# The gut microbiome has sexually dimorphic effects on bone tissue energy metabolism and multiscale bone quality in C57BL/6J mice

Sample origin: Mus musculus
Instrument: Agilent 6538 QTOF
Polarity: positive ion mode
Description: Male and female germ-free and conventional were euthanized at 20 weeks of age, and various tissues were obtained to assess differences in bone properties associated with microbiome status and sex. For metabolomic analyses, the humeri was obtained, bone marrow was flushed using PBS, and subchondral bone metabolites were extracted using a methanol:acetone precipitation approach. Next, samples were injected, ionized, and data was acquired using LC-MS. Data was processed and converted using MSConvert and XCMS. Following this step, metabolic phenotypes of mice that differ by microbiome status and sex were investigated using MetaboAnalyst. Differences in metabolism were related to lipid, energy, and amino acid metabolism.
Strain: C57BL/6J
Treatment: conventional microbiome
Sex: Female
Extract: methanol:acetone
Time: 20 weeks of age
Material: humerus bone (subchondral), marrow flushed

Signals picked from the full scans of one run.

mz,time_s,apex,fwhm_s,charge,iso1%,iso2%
520.331,421,8.5e4,7,1,27,-
314.027,421,1.4e4,11,-,-,-
586.304,421,9.8e3,7,-,-,-
576.275,421,6.6e3,8,-,-,-
534.291,422,1.8e4,7,-,-,-
603.292,422,6.3e3,8,-,-,-
239.234,422,6.2e3,7,-,-,-
494.319,424,1.4e4,7,-,-,-
510.383,425,1.8e4,7,1,29,-
508.366,426,4.6e4,7,1,29,-
530.351,426,1.3e4,7,1,39,-
468.303,426,9.5e3,8,-,-,-
626.342,428,1.3e4,8,2,65,-
482.353,429,1.1e5,7,1,27,-
504.336,429,3.2e4,7,1,32,-
506.353,429,9.2e3,8,-,-,-
101.962,432,8.7e3,65,-,-,-
220.100,433,7.8e3,16,-,-,-
133.924,435,1.2e4,63,-,-,-
648.352,440,9.3e3,8,2,76,-
147.087,441,6.6e3,287,-,-,-
131.927,443,2.0e4,127,-,-,-
114.955,447,8.6e3,138,-,-,-
670.365,451,6.5e3,8,2,65,-
118.907,458,7.0e3,84,-,-,-
469.252,463,9.4e3,8,3,47,-
111.940,466,8.2e3,57,-,-,-
138.097,469,3.2e4,11,-,-,-
188.914,469,1.5e4,110,-,-,-
483.927,473,7.5e3,5,3,79,-
238.997,474,7.7e3,29,-,-,-
120.933,477,6.6e3,29,-,-,-
136.927,482,2.9e4,328,-,-,-
115.975,484,6.3e3,151,-,-,-
113.961,485,1.2e4,226,-,-,-
101.948,486,6.3e4,469,-,-,-
110.067,488,1.2e4,69,-,-,-
230.884,488,8.2e3,109,-,-,-
114.914,490,6.2e3,64,-,-,-
513.279,495,7.6e3,8,3,70,-
214.915,496,1.3e4,78,-,-,-
112.954,505,8.5e3,219,-,-,-
527.951,505,7.5e3,7,3,71,-
122.961,507,7.8e4,289,1,9,-
118.919,511,2.8e4,335,-,-,-
138.097,515,2.5e4,14,-,-,-
542.627,516,7.0e3,7,3,69,-
109.940,520,7.5e4,286,-,-,-
258.107,554,8.4e3,11,-,-,-
104.104,556,1.7e4,11,-,-,-
138.097,598,1.8e4,16,-,-,-
138.101,685,1.4e4,15,-,-,-
156.887,689,7.4e3,373,-,-,-
138.097,715,1.2e4,20,-,-,-
138.097,757,1.2e4,38,-,-,-
138.097,808,1.0e4,26,-,-,-
138.097,856,9.1e3,35,-,-,-
124.086,872,9.6e4,142,-,-,-
138.101,894,7.5e3,19,-,-,-
138.097,933,7.0e3,63,-,-,-
194.932,1058,1.1e4,283,-,-,-
124.082,1061,3.9e4,14,-,-,-
113.006,1064,1.1e4,346,-,-,-
106.001,1072,7.0e4,418,-,-,-
141.957,1095,7.3e3,16,-,-,-
140.956,1106,9.2e3,275,-,-,-
181.981,1108,7.3e3,263,-,-,-
124.082,1117,2.3e4,16,-,-,-
120.964,1121,8.1e3,34,-,-,-
112.954,1132,1.2e4,199,-,-,-
131.927,1136,1.0e4,204,-,-,-
122.946,1136,6.3e3,227,-,-,-
131.999,1142,2.4e4,301,-,-,-
141.953,1143,1.0e4,119,-,-,-
122.961,1146,1.2e5,207,-,-,-
109.940,1146,1.1e5,203,-,-,-
120.968,1147,9.1e3,23,-,-,-
100.928,1147,8.3e3,176,-,-,-
104.005,1148,3.5e4,267,-,-,-
115.956,1159,9.2e3,174,-,-,-
113.961,1162,1.7e4,185,-,-,-
123.962,1163,8.9e3,204,-,-,-
136.996,1165,6.7e3,244,-,-,-
120.964,1172,8.3e3,19,-,-,-
107.947,1182,8.5e3,177,-,-,-
120.968,1188,7.6e3,16,-,-,-
120.968,1200,7.1e3,12,-,-,-
141.953,1240,7.8e3,59,-,-,-
120.968,1251,6.7e3,40,-,-,-
100.953,1300,7.3e3,30,-,-,-
164.925,1319,1.4e4,35,-,-,-
107.965,1327,4.1e4,31,-,-,-
125.087,1331,1.3e5,31,1,3,-
124.132,1331,9.2e4,22,1,5,-
124.152,1331,5.0e4,19,1,5,-
147.087,1331,1.1e4,38,-,-,-
138.101,1332,2.0e5,34,1,9,-
152.115,1332,2.7e4,27,-,-,-
124.163,1332,2.1e4,18,3,11,-
124.175,1332,1.4e4,18,-,-,-
166.128,1339,2.0e4,33,-,-,-
217.103,1342,1.4e4,34,-,-,-
139.104,1346,1.4e4,22,-,-,-
184.883,1347,9.5e3,42,-,-,-
336.918,1354,6.5e3,20,-,-,-
243.936,1357,1.1e4,56,-,-,-
284.326,1362,2.0e4,63,1,24,-
305.154,1362,6.2e3,108,-,-,-
218.915,1365,1.3e4,76,-,-,-
216.918,1366,3.4e4,119,-,-,-
200.950,1372,1.4e4,75,-,-,-
336.925,1373,7.3e3,29,-,-,-
336.918,1377,9.4e3,40,-,-,-
352.890,1379,9.2e3,119,-,-,-
138.097,1380,7.4e4,42,-,-,-
362.924,1384,2.1e4,29,-,-,-
217.103,1387,1.2e4,69,-,-,-
124.148,1387,1.0e4,14,-,-,-
472.898,1388,8.3e3,108,-,-,-
139.104,1389,6.8e3,8,-,-,-
540.878,1394,1.1e4,83,-,-,-
556.856,1395,9.1e3,79,-,-,-
760.812,1402,1.1e4,108,-,-,-
420.875,1409,1.1e4,8,-,-,-
624.837,1409,1.0e4,116,-,-,-
404.905,1410,7.4e3,34,-,-,-
608.866,1414,1.3e4,110,-,-,-
692.827,1415,1.1e4,104,1,20,-
896.784,1415,8.8e3,99,-,-,-
138.101,1421,6.7e4,44,-,-,-
1178.758,1421,7.1e3,64,-,-,-
200.950,1422,1.1e4,50,-,-,-
828.802,1424,9.4e3,102,-,-,-
1110.775,1428,9.6e3,78,-,-,-
744.839,1428,7.8e3,76,-,-,-
139.104,1428,6.5e3,48,-,-,-
1246.746,1428,6.3e3,60,-,-,-
137.106,1429,1.9e4,138,-,-,-
420.875,1429,1.1e4,23,-,-,-
676.854,1429,9.5e3,120,-,-,-
702.850,1430,2.6e4,104,-,-,-
964.773,1430,7.1e3,94,-,-,-
556.848,1433,8.7e3,16,-,-,-
404.912,1439,6.4e3,25,-,-,-
556.856,1441,7.3e3,44,-,-,-
138.097,1466,4.8e4,7,-,-,-
